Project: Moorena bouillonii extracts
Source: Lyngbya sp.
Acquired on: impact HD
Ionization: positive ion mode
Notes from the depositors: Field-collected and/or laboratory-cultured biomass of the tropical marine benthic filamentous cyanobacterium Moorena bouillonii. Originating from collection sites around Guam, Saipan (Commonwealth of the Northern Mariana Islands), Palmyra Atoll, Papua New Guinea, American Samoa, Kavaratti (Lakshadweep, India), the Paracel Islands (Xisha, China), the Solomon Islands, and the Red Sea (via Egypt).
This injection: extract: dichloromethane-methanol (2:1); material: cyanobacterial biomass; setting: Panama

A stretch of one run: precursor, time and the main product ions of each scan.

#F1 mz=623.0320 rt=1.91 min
Product m/z|abundance
125.9653|0.04
269.9231|0.05
287.9358|0.04
289.9300|0.06
290.9152|0.05
291.9272|0.04
331.9436|0.13
351.9508|0.09
353.9476|0.05
373.9557|0.04
393.9633|0.23
395.9601|0.04
413.9706|0.14
415.9662|0.13
455.9827|0.18
457.9797|0.06
475.9901|0.22
477.9861|0.39
540.0038|0.96
541.0070|0.11
558.0150|0.34
623.0317|1.00

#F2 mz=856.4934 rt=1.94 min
Product m/z|abundance
100.0826|0.20
116.0440|0.19
128.0810|0.15
137.1083|0.11
156.0787|0.44
180.0285|0.44
213.1407|0.11
243.1550|0.48
270.1931|0.33
289.1043|0.10
316.1617|0.10
334.1724|0.13
357.1184|0.33
358.1236|0.10
397.3000|1.00
398.3020|0.24
413.2948|0.10
460.1833|0.33
461.1892|0.10
511.2578|0.30
512.2590|0.14
587.2883|0.10
753.4294|0.51
754.4320|0.30
755.4319|0.11
838.4814|0.16
839.4910|0.10
856.4963|0.29

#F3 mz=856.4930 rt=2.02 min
Product m/z|abundance
100.0826|0.29
116.0437|0.12
128.0809|0.27
156.0790|0.79
180.0276|0.49
182.0976|0.20
213.1407|0.34
243.1552|0.46
259.1533|0.13
270.1924|0.34
286.1862|0.16
334.1749|0.16
357.1190|0.28
359.1348|0.24
397.2997|1.00
398.3009|0.26
413.2957|0.47
414.3000|0.14
444.1894|0.52
460.1847|0.24
498.3491|0.16
511.2581|0.27
571.2949|0.32
725.4344|0.12
753.4304|0.51
754.4282|0.28
838.4901|0.13
856.4929|0.46

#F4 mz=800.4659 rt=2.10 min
Product m/z|abundance
114.0641|0.16
137.1087|0.09
142.0623|1.00
168.0807|0.21
182.0451|0.16
199.1259|0.53
203.1203|0.18
244.1753|0.13
331.1385|0.19
357.2652|0.80
358.2666|0.24
359.1346|0.40
361.1350|0.07
442.3214|0.31
444.1909|0.67
445.1947|0.08
446.1913|0.07
485.2856|0.06
513.2772|0.14
514.2736|0.08
557.2757|0.28
558.2818|0.10
559.2837|0.06
598.3406|0.07
622.0308|0.07
712.4276|0.06
782.4500|0.08
800.4623|0.34

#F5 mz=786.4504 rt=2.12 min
Product m/z|abundance
90.0238|0.09
137.1052|0.06
157.1117|0.10
182.0449|0.09
185.1066|0.05
244.1762|0.27
245.1809|0.07
274.1673|0.05
331.1371|0.11
332.1376|0.05
359.1338|0.64
360.1376|0.12
361.1360|0.04
389.1533|0.05
428.3066|0.21
429.3077|0.07
430.1764|0.05
444.1897|1.00
445.1922|0.38
446.1838|0.08
513.2750|0.07
514.2802|0.12
543.2582|0.15
544.2684|0.14
580.3184|0.05
768.4468|0.04
786.4554|0.21

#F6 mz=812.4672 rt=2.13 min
Product m/z|abundance
116.0431|0.32
137.1080|0.05
182.0418|0.08
270.1925|0.52
271.1966|0.06
317.1211|0.10
345.1177|0.38
346.1209|0.06
359.1339|0.09
383.2845|0.05
430.1735|1.00
431.1763|0.30
432.1695|0.07
442.1703|0.05
468.3396|0.08
499.2576|0.07
543.2614|0.17
584.3141|0.08
794.4526|0.05
809.4385|0.07
812.4649|0.11

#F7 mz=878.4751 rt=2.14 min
Product m/z|abundance
268.1618|0.03
333.1341|0.04
609.2771|0.04
621.3231|0.03
622.3257|0.04
724.3424|0.06
725.3495|0.02
775.4669|0.14
776.4674|0.11
830.5089|0.04
832.4875|0.05
878.4771|1.00

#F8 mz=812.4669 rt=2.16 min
Product m/z|abundance
116.0429|0.28
137.1081|0.05
182.0435|0.07
270.1928|0.51
271.1969|0.08
317.1195|0.11
324.1270|0.04
345.1168|0.42
346.1193|0.09
383.2823|0.05
430.1740|1.00
431.1779|0.29
432.1733|0.06
468.3367|0.05
481.2464|0.04
499.2596|0.08
543.2625|0.16
544.2634|0.05
566.3050|0.05
584.3148|0.06
812.4647|0.08

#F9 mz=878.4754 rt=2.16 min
Product m/z|abundance
333.1358|0.07
334.1334|0.03
609.2725|0.05
610.2711|0.03
610.3101|0.02
621.3207|0.02
724.3398|0.07
725.3495|0.04
775.4697|0.17
776.4793|0.07
777.4678|0.02
830.4960|0.03
831.5221|0.02
832.5081|0.02
878.4751|1.00

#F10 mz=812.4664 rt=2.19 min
Product m/z|abundance
116.0431|0.28
182.0426|0.08
270.1924|0.48
271.1966|0.10
317.1201|0.11
324.1264|0.05
345.1175|0.42
346.1209|0.09
383.2820|0.05
430.1733|1.00
431.1772|0.29
432.1739|0.09
468.3369|0.06
499.2570|0.08
543.2613|0.19
544.2650|0.08
584.3143|0.06
812.4644|0.09

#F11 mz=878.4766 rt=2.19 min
Product m/z|abundance
609.2714|0.08
724.3461|0.03
775.4662|0.23
776.4778|0.10
777.4686|0.03
830.5018|0.05
831.5161|0.03
832.5069|0.04
878.4745|1.00

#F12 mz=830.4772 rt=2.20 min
Product m/z|abundance
116.0452|0.18
121.0375|0.20
128.0806|0.14
137.1076|0.16
156.0779|0.50
173.0722|0.11
182.0423|0.22
183.1292|0.29
211.1260|1.00
212.1308|0.18
229.1387|0.12
244.1740|0.13
270.1937|0.20
359.1347|0.37
371.2807|0.48
372.2809|0.10
387.1338|0.13
430.1751|0.14
442.1759|0.34
444.1843|0.09
460.1838|0.13
472.3352|0.14
558.2798|0.12
569.2744|0.14
680.3124|0.22
812.4708|0.18
813.4754|0.13
830.4781|0.12

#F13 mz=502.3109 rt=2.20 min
Product m/z|abundance
368.2264|0.05
369.2278|0.02
386.2375|0.08
387.2429|0.03
410.2584|0.01
422.2173|0.01
424.2198|0.01
442.2870|0.12
443.2906|0.04
468.2413|0.05
469.2462|0.01
502.3106|1.00

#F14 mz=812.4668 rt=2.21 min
Product m/z|abundance
116.0431|0.34
137.1071|0.08
182.0437|0.12
270.1927|0.60
271.1960|0.10
317.1225|0.11
324.1272|0.04
345.1171|0.49
346.1206|0.11
383.2836|0.06
430.1734|1.00
431.1774|0.30
432.1736|0.09
468.3405|0.06
499.2586|0.09
543.2617|0.18
544.2646|0.08
566.2994|0.05
584.3146|0.07
812.4670|0.12

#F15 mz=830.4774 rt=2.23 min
Product m/z|abundance
116.0436|0.22
128.0813|0.27
156.0793|0.69
182.0447|0.17
183.1281|0.39
199.1234|0.18
211.1272|1.00
213.1425|0.18
229.1374|0.30
244.1739|0.19
270.1925|0.47
331.1387|0.31
359.1345|0.56
371.2822|0.46
397.2993|0.72
398.3010|0.32
430.1770|0.30
431.1753|0.19
442.1727|0.32
460.1866|0.23
557.2834|0.27
558.2812|0.23
569.2789|0.20
680.3138|0.23
812.4622|0.20
827.4844|0.22
828.4740|0.17
830.4829|0.23

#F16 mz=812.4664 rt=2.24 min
Product m/z|abundance
116.0434|0.31
137.1082|0.05
182.0429|0.09
270.1928|0.51
271.1963|0.11
317.1213|0.10
345.1172|0.46
346.1229|0.10
430.1737|1.00
431.1772|0.32
432.1749|0.09
468.3358|0.05
481.2462|0.04
499.2626|0.08
543.2605|0.17
544.2654|0.05
566.3057|0.05
584.3152|0.07
812.4683|0.10

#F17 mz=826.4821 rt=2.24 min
Product m/z|abundance
100.0827|0.08
116.0420|0.17
128.0815|0.13
137.1092|0.06
156.0790|0.60
182.0443|0.07
182.0977|0.11
183.1302|0.09
211.1256|0.11
213.1426|0.21
243.1538|0.11
270.1934|0.33
271.1994|0.06
345.1149|0.14
371.2796|0.06
397.2982|1.00
398.3010|0.27
430.1731|0.58
431.1767|0.20
444.1884|0.06
482.3597|0.07
557.2782|0.40
558.2797|0.15
584.3128|0.11
711.4156|0.09
808.4717|0.07
823.4508|0.07
826.4859|0.20

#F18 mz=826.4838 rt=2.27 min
Product m/z|abundance
100.0827|0.09
116.0434|0.24
128.0809|0.14
137.1081|0.06
156.0794|0.52
182.0430|0.10
182.0977|0.12
213.1419|0.26
243.1548|0.18
270.1939|0.40
271.1954|0.08
317.1205|0.07
345.1173|0.28
346.1189|0.06
397.2991|1.00
398.3024|0.29
430.1732|0.71
431.1775|0.19
481.2498|0.05
482.3568|0.09
499.2613|0.07
557.2787|0.41
558.2823|0.16
559.2807|0.05
584.3148|0.07
711.4150|0.08
808.4696|0.06
826.4821|0.27

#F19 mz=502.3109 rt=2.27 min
Product m/z|abundance
348.2430|0.04
368.2318|0.04
384.2178|0.04
386.2376|0.08
388.2424|0.03
404.1902|0.04
410.2678|0.03
442.2900|0.12
443.2924|0.04
470.2429|0.03
502.3099|1.00

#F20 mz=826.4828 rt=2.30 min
Product m/z|abundance
100.0833|0.08
116.0432|0.19
128.0808|0.12
137.1079|0.05
156.0791|0.49
182.0434|0.06
182.0972|0.10
213.1419|0.25
243.1546|0.15
270.1925|0.35
271.1970|0.06
317.1208|0.07
345.1179|0.30
346.1206|0.06
397.2989|1.00
398.3019|0.27
430.1740|0.68
431.1769|0.21
432.1739|0.04
481.2477|0.04
482.3549|0.11
499.2609|0.09
557.2778|0.38
558.2793|0.16
584.3129|0.11
711.4191|0.06
808.4710|0.05
826.4820|0.24

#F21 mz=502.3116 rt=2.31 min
Product m/z|abundance
384.2258|0.05
386.2341|0.05
402.1873|0.02
410.2642|0.02
430.2501|0.02
440.1628|0.02
442.2878|0.10
443.2945|0.04
468.2436|0.02
502.3101|1.00

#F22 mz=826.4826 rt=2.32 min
Product m/z|abundance
100.0827|0.08
116.0435|0.19
128.0806|0.12
137.1079|0.05
156.0790|0.44
182.0433|0.07
182.0970|0.09
213.1422|0.24
243.1549|0.15
270.1925|0.34
271.1954|0.07
317.1213|0.08
345.1176|0.27
346.1215|0.05
397.2994|1.00
398.3025|0.25
430.1737|0.64
431.1776|0.17
432.1750|0.05
481.2494|0.05
482.3549|0.10
499.2605|0.09
557.2774|0.35
558.2795|0.14
584.3138|0.08
711.4164|0.08
826.4828|0.20

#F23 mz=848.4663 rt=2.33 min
Product m/z|abundance
128.0797|0.04
156.0764|0.05
213.1378|0.03
247.1495|0.04
333.1366|0.03
359.1339|0.03
401.2982|0.03
444.1814|0.05
445.1911|0.06
486.3528|0.04
487.3510|0.03
579.2604|0.07
599.3459|0.03
694.3318|0.09
695.3268|0.04
845.5275|0.31
846.5349|0.19
848.4623|1.00

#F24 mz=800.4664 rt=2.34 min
Product m/z|abundance
116.0423|0.36
128.0816|0.43
156.0795|0.96
157.0785|0.15
182.0431|0.34
182.0991|0.30
199.1284|0.13
213.1417|0.22
242.1592|0.72
256.1744|0.21
270.1937|0.33
331.1358|0.39
332.1412|0.14
357.2653|0.49
358.2649|0.20
359.1323|0.84
360.1375|0.31
361.1239|0.20
430.1718|0.27
440.3027|0.16
442.3195|0.17
444.1890|1.00
445.1912|0.38
557.2756|0.27
571.2900|0.24
572.2975|0.18
798.4427|0.14
800.4664|0.22

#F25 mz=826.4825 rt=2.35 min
Product m/z|abundance
100.0829|0.09
116.0431|0.20
128.0813|0.14
137.1080|0.04
156.0792|0.47
182.0430|0.07
182.0977|0.10
213.1422|0.25
243.1553|0.17
270.1929|0.34
271.1953|0.06
317.1202|0.07
345.1177|0.28
346.1202|0.06
397.2988|1.00
398.3019|0.21
399.3049|0.04
430.1731|0.67
431.1771|0.19
432.1751|0.04
482.3526|0.11
499.2575|0.08
557.2774|0.41
558.2803|0.15
584.3152|0.10
711.4170|0.07
808.4743|0.06
826.4820|0.22

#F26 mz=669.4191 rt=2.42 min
Product m/z|abundance
387.0785|0.01
431.0792|0.01
589.1628|0.03
591.1578|0.03
602.0333|0.02
622.0289|0.02
633.1564|0.24
634.1636|0.06
635.1568|0.08
636.1636|0.02
669.4207|1.00

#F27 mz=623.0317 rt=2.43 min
Product m/z|abundance
269.9225|0.04
287.9354|0.04
289.9305|0.07
290.9157|0.04
291.9269|0.04
331.9439|0.11
351.9516|0.08
353.9469|0.04
373.9569|0.04
393.9641|0.22
395.9597|0.04
413.9703|0.15
415.9668|0.12
455.9826|0.17
457.9783|0.06
475.9901|0.21
477.9857|0.37
540.0039|0.90
541.0067|0.10
558.0153|0.28
559.0197|0.04
623.0325|1.00

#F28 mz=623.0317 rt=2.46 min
Product m/z|abundance
269.9232|0.04
287.9349|0.04
289.9316|0.06
290.9154|0.04
331.9429|0.11
351.9521|0.07
353.9467|0.05
373.9562|0.04
393.9631|0.21
413.9704|0.14
415.9665|0.12
455.9824|0.18
457.9773|0.06
475.9895|0.20
477.9857|0.35
540.0035|0.94
541.0076|0.10
558.0142|0.31
623.0316|1.00

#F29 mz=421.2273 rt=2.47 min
Product m/z|abundance
114.0997|0.06
141.0644|0.06
146.9581|0.45
203.0257|0.09
221.0368|0.26
321.1346|0.76
322.1385|0.12
421.2259|1.00

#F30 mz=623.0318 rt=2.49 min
Product m/z|abundance
269.9249|0.04
289.9309|0.07
290.9155|0.05
291.9265|0.04
331.9438|0.11
333.9391|0.04
351.9506|0.08
353.9461|0.04
373.9569|0.04
393.9636|0.21
395.9604|0.04
413.9704|0.12
415.9666|0.13
455.9832|0.19
457.9796|0.06
475.9894|0.21
477.9855|0.35
540.0042|0.93
541.0073|0.10
558.0141|0.28
559.0188|0.04
623.0319|1.00

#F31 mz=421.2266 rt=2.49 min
Product m/z|abundance
114.1005|0.05
146.9577|0.44
203.0267|0.11
221.0381|0.30
321.1330|0.65
322.1363|0.06
421.2252|1.00

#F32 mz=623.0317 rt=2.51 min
Product m/z|abundance
125.9660|0.04
269.9226|0.04
287.9356|0.04
289.9312|0.07
290.9157|0.04
329.9462|0.04
331.9440|0.12
333.9404|0.04
351.9512|0.08
353.9461|0.04
373.9571|0.05
393.9632|0.21
395.9598|0.04
413.9710|0.13
415.9670|0.13
455.9836|0.18
457.9782|0.06
475.9896|0.21
477.9849|0.34
478.9854|0.04
540.0041|0.91
541.0062|0.11
558.0154|0.30
623.0317|1.00

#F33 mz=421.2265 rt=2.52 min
Product m/z|abundance
114.0995|0.05
141.0642|0.04
146.9579|0.53
203.0254|0.10
221.0378|0.30
321.1336|0.77
322.1359|0.09
421.2263|1.00

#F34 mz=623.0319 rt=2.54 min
Product m/z|abundance
269.9234|0.04
287.9352|0.04
289.9315|0.06
290.9143|0.04
291.9257|0.04
329.9478|0.04
331.9440|0.11
351.9505|0.08
353.9474|0.04
373.9560|0.04
393.9637|0.22
413.9707|0.13
415.9665|0.14
455.9825|0.18
457.9775|0.05
475.9903|0.20
477.9853|0.34
478.9862|0.04
540.0042|0.90
541.0062|0.10
558.0148|0.28
559.0178|0.04
623.0317|1.00

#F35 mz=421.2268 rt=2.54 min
Product m/z|abundance
114.1009|0.06
146.9578|0.66
203.0244|0.11
221.0374|0.37
321.1342|0.77
322.1379|0.12
421.2259|1.00

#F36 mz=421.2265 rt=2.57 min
Product m/z|abundance
114.1000|0.09
120.9374|0.03
141.0650|0.05
146.9576|0.55
164.9690|0.05
203.0255|0.11
221.0376|0.31
222.0430|0.04
321.1322|0.77
322.1380|0.11
421.2264|1.00

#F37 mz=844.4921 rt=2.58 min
Product m/z|abundance
116.0431|0.15
128.0798|0.10
156.0799|0.39
157.0831|0.08
182.0963|0.14
186.0382|0.14
213.1413|0.26
243.1560|0.08
270.1931|0.33
325.2386|0.08
357.1734|0.39
358.1769|0.10
359.1545|0.07
363.1287|0.20
377.1437|0.17
397.2997|0.57
398.3040|0.13
405.1407|0.15
448.1859|1.00
449.1909|0.30
450.1875|0.10
462.2015|0.22
482.3559|0.10
575.2869|0.73
576.2899|0.25
602.3299|0.09
826.4923|0.09
844.4951|0.77

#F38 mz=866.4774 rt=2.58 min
Product m/z|abundance
597.2714|0.05
712.3348|0.08
713.3465|0.03
761.4479|0.01
864.4548|0.10
866.4745|1.00

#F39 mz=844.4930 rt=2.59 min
Product m/z|abundance
116.0434|0.11
128.0813|0.10
137.1060|0.08
156.0790|0.40
157.0828|0.06
182.0973|0.14
186.0389|0.13
200.0535|0.06
213.1420|0.14
243.1559|0.10
263.1260|0.05
264.1114|0.05
270.1921|0.15
357.1730|0.12
363.1302|0.21
364.1348|0.05
397.2993|0.52
398.3034|0.17
448.1843|1.00
449.1892|0.25
450.1874|0.11
462.1996|0.12
482.3569|0.07
575.2870|0.44
576.2928|0.19
602.3264|0.08
826.4862|0.08
844.4943|0.59

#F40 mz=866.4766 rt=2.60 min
Product m/z|abundance
128.0841|0.01
421.2221|0.03
422.2279|0.01
597.2720|0.03
598.2784|0.02
712.3362|0.08
713.3315|0.01
714.3314|0.02
761.4432|0.01
762.4511|0.01
864.4590|0.05
866.4759|1.00

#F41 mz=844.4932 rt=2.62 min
Product m/z|abundance
100.0833|0.07
116.0441|0.12
128.0812|0.11
137.1081|0.05
156.0786|0.40
182.0967|0.14
186.0375|0.14
213.1418|0.19
243.1537|0.12
264.1080|0.05
270.1935|0.17
357.1736|0.05
363.1304|0.23
364.1325|0.07
397.2980|0.42
398.3034|0.10
448.1849|1.00
449.1901|0.28
450.1843|0.08
462.2041|0.04
482.3531|0.12
575.2899|0.38
576.2899|0.15
577.2858|0.05
584.3121|0.05
602.3308|0.05
826.4824|0.08
844.4922|0.46

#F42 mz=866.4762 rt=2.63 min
Product m/z|abundance
142.0583|0.01
182.0966|0.01
416.1574|0.01
597.2715|0.04
598.2770|0.01
599.2986|0.01
710.3124|0.01
711.3276|0.01
712.3363|0.08
713.3427|0.02
714.3403|0.01
864.4599|0.02
866.4771|1.00

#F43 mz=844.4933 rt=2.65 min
Product m/z|abundance
100.0824|0.09
116.0428|0.09
128.0817|0.12
137.1079|0.05
156.0792|0.39
157.0814|0.04
182.0979|0.16
186.0378|0.18
213.1423|0.23
243.1565|0.11
270.1943|0.19
363.1288|0.23
397.2994|0.39
398.3032|0.10
430.1729|0.06
448.1853|1.00
449.1878|0.23
450.1854|0.07
460.1847|0.05
482.3528|0.07
575.2880|0.40
576.2921|0.16
577.2930|0.05
602.3290|0.11
694.3250|0.05
826.4836|0.06
827.4855|0.04
844.4927|0.48

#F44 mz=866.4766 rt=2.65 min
Product m/z|abundance
397.2920|0.01
416.1558|0.01
470.1728|0.01
541.2413|0.01
597.2679|0.06
598.2839|0.01
712.3339|0.08
713.3365|0.03
864.4445|0.03
866.4755|1.00

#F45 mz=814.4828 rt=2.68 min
Product m/z|abundance
100.0822|0.17
116.0424|0.11
128.0803|0.30
137.1081|0.11
156.0791|1.00
182.0430|0.16
182.0964|0.28
213.1424|0.46
217.1373|0.11
244.1759|0.18
270.1945|0.12
329.2341|0.10
331.1372|0.20
359.1341|0.44
360.1347|0.10
371.2816|0.75
372.2850|0.13
430.1738|0.12
444.1902|0.76
445.1940|0.17
456.3400|0.32
495.2667|0.10
513.2726|0.22
571.2927|0.47
572.2972|0.20
598.3310|0.13
796.4694|0.14
814.4820|0.26

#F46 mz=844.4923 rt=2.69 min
Product m/z|abundance
116.0433|0.29
121.0384|0.16
156.0792|0.39
182.0431|0.11
186.0392|0.15
213.1423|0.19
243.1542|0.13
270.1925|0.81
271.1964|0.14
331.1379|0.18
359.1339|0.55
363.1301|0.25
397.2999|0.39
430.1788|0.17
442.1776|0.38
443.1783|0.11
448.1849|1.00
449.1899|0.34
460.1862|0.45
461.1913|0.11
482.3559|0.13
513.2733|0.09
555.2592|0.12
575.2869|0.34
576.2936|0.12
694.3276|0.11
842.4805|0.15
844.4922|0.47

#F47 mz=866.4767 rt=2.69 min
Product m/z|abundance
116.0427|0.01
270.2015|0.02
397.3048|0.01
597.2727|0.06
598.2664|0.01
710.3246|0.03
711.3259|0.01
712.3427|0.06
713.3425|0.03
714.3358|0.02
864.4562|0.20
866.4751|1.00

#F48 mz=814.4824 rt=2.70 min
Product m/z|abundance
100.0830|0.15
128.0810|0.34
137.1072|0.11
156.0792|1.00
157.0816|0.11
182.0429|0.08
182.0970|0.23
213.1420|0.53
214.1451|0.08
217.1374|0.09
244.1753|0.22
270.1927|0.10
329.2330|0.12
331.1405|0.10
359.1343|0.36
371.2816|0.75
372.2848|0.15
430.1735|0.09
444.1902|0.73
445.1935|0.20
456.3380|0.33
495.2636|0.09
513.2757|0.15
571.2939|0.53
572.2967|0.16
598.3293|0.11
796.4733|0.10
814.4804|0.34

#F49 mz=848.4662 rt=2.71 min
Product m/z|abundance
116.0444|0.02
128.0814|0.02
156.0780|0.05
182.1005|0.01
186.0391|0.03
213.1439|0.02
243.1548|0.02
270.1947|0.03
271.1957|0.02
363.1274|0.03
364.1294|0.02
397.2990|0.04
398.3010|0.02
443.1749|0.01
444.1757|0.02
448.1845|0.10
449.1866|0.07
450.1897|0.03
575.2885|0.02
576.2930|0.04
579.2629|0.03
694.3281|0.15
695.3299|0.07
696.3282|0.02
844.4894|0.02
845.4910|0.06
846.4879|0.02
848.4642|1.00

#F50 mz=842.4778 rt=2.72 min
Product m/z|abundance
116.0432|0.40
121.0385|0.17
137.1076|0.10
156.0784|0.15
182.0443|0.13
270.1923|1.00
271.1958|0.17
331.1367|0.27
359.1342|0.72
360.1375|0.20
363.1316|0.08
383.2839|0.12
397.2992|0.16
430.1745|0.18
442.1743|0.63
443.1764|0.15
444.1788|0.09
448.1850|0.32
449.1865|0.09
460.1846|0.64
461.1896|0.17
484.3333|0.15
513.2747|0.10
555.2637|0.19
575.2877|0.15
596.3137|0.08
839.4655|0.10
842.4784|0.21

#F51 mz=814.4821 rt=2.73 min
Product m/z|abundance
100.0828|0.14
128.0809|0.28
137.1077|0.09
156.0791|1.00
157.0816|0.10
182.0436|0.09
182.0970|0.24
213.1417|0.48
217.1369|0.09
244.1750|0.20
270.1932|0.09
329.2335|0.11
331.1377|0.12
359.1335|0.38
360.1365|0.09
371.2822|0.72
372.2852|0.16
444.1898|0.70
445.1929|0.20
456.3381|0.31
457.3405|0.08
495.2634|0.08
513.2750|0.15
571.2934|0.50
572.2966|0.18
598.3314|0.11
796.4724|0.10
814.4818|0.31
